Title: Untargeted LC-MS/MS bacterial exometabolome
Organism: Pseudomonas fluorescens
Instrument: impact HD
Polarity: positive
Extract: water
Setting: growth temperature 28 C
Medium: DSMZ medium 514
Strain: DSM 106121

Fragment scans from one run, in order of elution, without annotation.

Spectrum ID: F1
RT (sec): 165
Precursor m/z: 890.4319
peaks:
ion 171.046: 15
ion 189.058: 29
ion 272.105: 11
ion 284.141: 36
ion 391.189: 9
ion 392.189: 9
ion 401.171: 11
ion 416.207: 9
ion 419.181: 15
ion 470.256: 12
ion 472.234: 53
ion 473.235: 10
ion 527.279: 11
ion 560.267: 9
ion 674.353: 18
ion 684.339: 17
ion 702.348: 35
ion 890.433: 100

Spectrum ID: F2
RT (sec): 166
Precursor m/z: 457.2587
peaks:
ion 70.013: 35
ion 72.030: 22
ion 83.996: 12
ion 86.049: 7
ion 132.064: 6
ion 169.102: 54
ion 170.106: 9
ion 181.067: 100
ion 182.069: 13
ion 197.102: 27
ion 199.081: 55
ion 209.066: 82
ion 210.068: 8
ion 226.093: 6
ion 227.078: 16
ion 231.148: 23
ion 280.147: 15
ion 328.209: 10

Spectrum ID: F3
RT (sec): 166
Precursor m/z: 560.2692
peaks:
ion 70.013: 7
ion 120.041: 12
ion 141.066: 24
ion 169.065: 36
ion 170.069: 4
ion 217.110: 7
ion 245.092: 100
ion 246.096: 12
ion 316.150: 6
ion 392.171: 7
ion 393.175: 4
ion 560.268: 6

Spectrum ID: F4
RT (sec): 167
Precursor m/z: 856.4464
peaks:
ion 155.048: 5
ion 186.094: 7
ion 214.092: 7
ion 284.105: 48
ion 285.108: 7
ion 369.202: 14
ion 397.199: 48
ion 398.200: 9
ion 468.276: 5
ion 496.272: 24
ion 497.232: 7
ion 497.274: 6
ion 610.319: 12
ion 643.330: 100
ion 644.334: 32
ion 645.335: 8
ion 709.390: 7
ion 856.447: 19

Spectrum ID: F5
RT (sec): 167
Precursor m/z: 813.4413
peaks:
ion 183.119: 17
ion 211.119: 35
ion 217.093: 45
ion 244.108: 15
ion 286.122: 16
ion 294.162: 15
ion 312.175: 84
ion 313.178: 18
ion 318.151: 51
ion 383.179: 15
ion 387.179: 9
ion 496.273: 18
ion 498.250: 11
ion 528.300: 100
ion 529.303: 30
ion 597.326: 59
ion 598.328: 25
ion 813.440: 36

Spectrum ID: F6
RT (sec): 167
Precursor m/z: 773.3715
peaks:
ion 86.048: 24
ion 136.039: 27
ion 159.044: 24
ion 189.058: 100
ion 203.076: 69
ion 226.096: 28
ion 229.131: 29
ion 286.121: 35
ion 399.216: 32
ion 411.179: 58
ion 415.172: 28
ion 454.190: 33
ion 472.200: 71
ion 472.231: 50
ion 557.292: 64
ion 585.286: 93
ion 586.292: 36
ion 773.361: 28

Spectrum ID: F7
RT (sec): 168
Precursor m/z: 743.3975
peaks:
ion 129.063: 8
ion 157.064: 9
ion 171.045: 10
ion 197.137: 6
ion 214.093: 6
ion 225.137: 9
ion 256.144: 6
ion 285.173: 7
ion 299.190: 7
ion 313.172: 33
ion 318.114: 100
ion 319.117: 14
ion 324.213: 6
ion 327.189: 18
ion 398.266: 28
ion 399.269: 7
ion 426.263: 22
ion 743.398: 10

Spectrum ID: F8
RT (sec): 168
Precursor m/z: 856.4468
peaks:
ion 155.047: 6
ion 186.094: 8
ion 214.094: 5
ion 284.107: 47
ion 285.109: 6
ion 369.201: 18
ion 397.198: 50
ion 398.200: 11
ion 468.274: 6
ion 496.271: 22
ion 497.232: 5
ion 497.269: 8
ion 610.318: 13
ion 643.330: 100
ion 644.335: 32
ion 645.339: 9
ion 709.387: 5
ion 856.445: 15

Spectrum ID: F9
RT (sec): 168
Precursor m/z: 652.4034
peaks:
ion 70.012: 3
ion 147.041: 10
ion 169.101: 16
ion 185.135: 7
ion 197.101: 11
ion 213.134: 13
ion 217.093: 5
ion 244.107: 100
ion 245.110: 10
ion 310.196: 17
ion 311.200: 5
ion 314.157: 18
ion 315.160: 3
ion 337.092: 4
ion 409.272: 5
ion 440.243: 11
ion 441.246: 3

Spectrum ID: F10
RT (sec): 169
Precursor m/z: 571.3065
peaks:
ion 70.014: 6
ion 86.048: 13
ion 127.048: 24
ion 155.047: 44
ion 156.052: 5
ion 159.043: 17
ion 171.045: 5
ion 173.062: 5
ion 187.043: 17
ion 211.119: 5
ion 215.114: 100
ion 216.118: 13
ion 229.131: 14
ion 244.073: 4
ion 254.128: 5
ion 272.141: 40
ion 273.141: 5
ion 385.233: 8

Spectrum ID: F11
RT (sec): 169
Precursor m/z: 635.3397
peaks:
ion 70.013: 7
ion 86.049: 7
ion 102.011: 6
ion 197.101: 5
ion 211.119: 5
ion 215.114: 15
ion 217.094: 37
ion 218.095: 4
ion 225.099: 4
ion 231.074: 4
ion 243.112: 12
ion 296.144: 6
ion 314.155: 100
ion 315.159: 16
ion 354.153: 4
ion 372.165: 6
ion 391.224: 5
ion 419.220: 4

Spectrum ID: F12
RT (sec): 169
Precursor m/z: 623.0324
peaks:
ion 289.926: 6
ion 331.937: 7
ion 351.947: 5
ion 353.942: 4
ion 393.961: 16
ion 395.958: 4
ion 413.968: 9
ion 415.965: 8
ion 455.982: 13
ion 475.988: 19
ion 477.984: 26
ion 478.981: 4
ion 540.003: 74
ion 541.003: 10
ion 558.014: 26
ion 623.032: 100
